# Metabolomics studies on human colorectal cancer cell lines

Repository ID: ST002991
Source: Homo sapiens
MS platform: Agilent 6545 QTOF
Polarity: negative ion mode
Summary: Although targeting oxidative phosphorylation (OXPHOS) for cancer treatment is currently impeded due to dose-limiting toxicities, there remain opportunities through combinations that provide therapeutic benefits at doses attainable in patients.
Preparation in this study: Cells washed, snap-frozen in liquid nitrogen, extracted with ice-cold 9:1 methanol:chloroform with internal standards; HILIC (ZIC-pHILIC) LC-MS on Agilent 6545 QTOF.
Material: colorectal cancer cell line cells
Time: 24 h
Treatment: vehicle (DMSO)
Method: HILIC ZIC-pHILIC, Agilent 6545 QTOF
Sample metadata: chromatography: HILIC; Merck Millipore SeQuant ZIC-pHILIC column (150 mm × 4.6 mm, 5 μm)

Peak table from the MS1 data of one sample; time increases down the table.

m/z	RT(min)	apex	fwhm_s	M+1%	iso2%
97.030	15.75	3.0e3	18	-	-
71.051	15.75	2.8e3	21	-	-
94.938	15.75	2.7e3	19	-	-
154.053	15.75	2.5e3	46	-	-
332.858	15.75	2.4e3	24	-	-
97.042	15.75	2.2e3	8	-	-
426.076	15.75	2.1e3	22	-	-
136.878	15.75	2.1e3	16	-	-
502.009	15.76	1.0e4	15	28	14
520.019	15.76	9.0e3	16	-	-
258.940	15.76	4.5e3	70	-	-
526.039	15.76	3.8e3	53	-	-
526.066	15.76	3.0e3	27	-	-
693.117	15.77	8.7e3	14	38	-
434.123	15.77	2.8e3	14	-	-
424.055	15.78	1.0e4	15	-	-
404.013	15.78	6.4e3	18	-	-
450.028	15.78	4.6e3	19	-	-
372.053	15.78	3.4e3	13	-	-
252.883	15.78	3.0e3	21	-	-
342.045	15.78	2.5e3	9	-	-
353.099	15.78	2.5e3	13	-	-
211.000	15.78	2.4e3	24	-	-
208.028	15.78	2.3e3	9	-	-
737.079	15.78	2.1e3	16	-	-
348.059	15.79	5.5e3	18	-	-
344.040	15.79	5.2e3	24	-	-
406.020	15.79	4.7e3	18	-	-
189.038	15.79	3.2e3	44	-	-
597.997	15.79	2.6e3	16	-	-
521.020	15.79	2.5e3	16	-	-
447.017	15.79	2.3e3	21	-	-
579.985	15.79	2.0e3	13	-	-
78.930	15.80	8.2e3	25	-	-
78.960	15.80	7.5e3	16	-	-
288.995	15.80	3.4e3	22	-	-
134.893	15.80	2.5e3	3	-	-
160.842	15.80	2.3e3	20	-	-
268.009	15.80	2.2e3	25	-	-
390.018	15.81	3.9e3	28	-	-
436.108	15.81	3.5e3	5	-	-
348.080	15.81	3.2e3	5	-	-
425.994	15.81	2.9e3	20	-	-
450.052	15.81	2.4e3	22	-	-
404.036	15.82	2.8e3	7	-	-
391.091	15.82	2.7e3	33	-	-
425.058	15.82	2.3e3	16	-	-
375.139	15.84	2.1e3	10	-	-
350.866	15.85	4.1e3	37	-	-
169.834	15.85	3.2e3	34	-	-
277.049	15.85	2.5e3	22	-	-
282.063	15.85	2.1e3	7	-	-
171.012	15.86	4.5e3	48	-	-
348.889	15.87	9.2e3	35	-	-
267.018	15.87	3.7e3	14	-	-
382.177	15.87	2.9e3	18	-	-
111.001	15.87	2.5e3	14	-	-
285.049	15.87	2.4e3	7	-	-
267.036	15.87	2.2e3	16	-	-
269.035	15.87	2.1e3	14	-	-
269.015	15.88	3.7e3	16	-	-
273.055	15.88	2.2e3	25	-	-
350.888	15.88	2.2e3	28	-	-
291.085	15.89	9.1e3	18	-	-
125.900	15.89	2.6e3	42	-	-
1009.159	15.89	2.4e3	14	56	-
494.992	15.89	2.2e3	3	-	-
199.006	15.89	2.2e3	17	-	-
1031.141	15.90	2.6e3	15	45	-
469.951	15.90	2.0e3	7	-	-
383.176	15.92	8.2e3	19	-	-
369.063	15.92	7.4e3	18	26	-
361.088	15.92	2.4e3	20	-	-
576.028	15.92	2.4e3	15	-	-
383.198	15.93	4.6e3	20	-	-
168.059	15.93	4.4e3	22	-	-
257.937	15.93	4.1e3	47	-	-
698.075	15.93	3.4e3	15	-	-
213.088	15.93	2.9e3	21	-	-
212.931	15.94	3.3e3	42	-	-
168.043	15.95	8.5e3	20	13	-
290.068	15.95	5.5e3	19	-	-
222.082	15.95	3.4e3	19	-	-
720.060	15.95	2.7e3	11	-	-
281.002	15.96	3.0e3	70	-	-
224.064	15.96	2.8e3	11	-	-
720.056	15.96	2.7e3	15	-	-
698.105	15.96	2.1e3	11	-	-
290.907	15.97	2.1e3	16	-	-
222.065	15.98	6.8e3	18	-	-
282.063	15.98	3.3e3	28	-	-
307.112	15.99	2.7e3	16	-	-
288.927	16.01	8.4e3	46	20	-
123.902	16.01	3.3e3	36	-	-
285.044	16.01	2.4e3	20	-	-
336.919	16.01	2.3e3	46	-	-
287.930	16.02	3.3e3	22	-	-
234.941	16.02	2.9e3	16	-	-
366.885	16.02	2.2e3	30	-	-
287.911	16.03	6.3e3	45	-	-
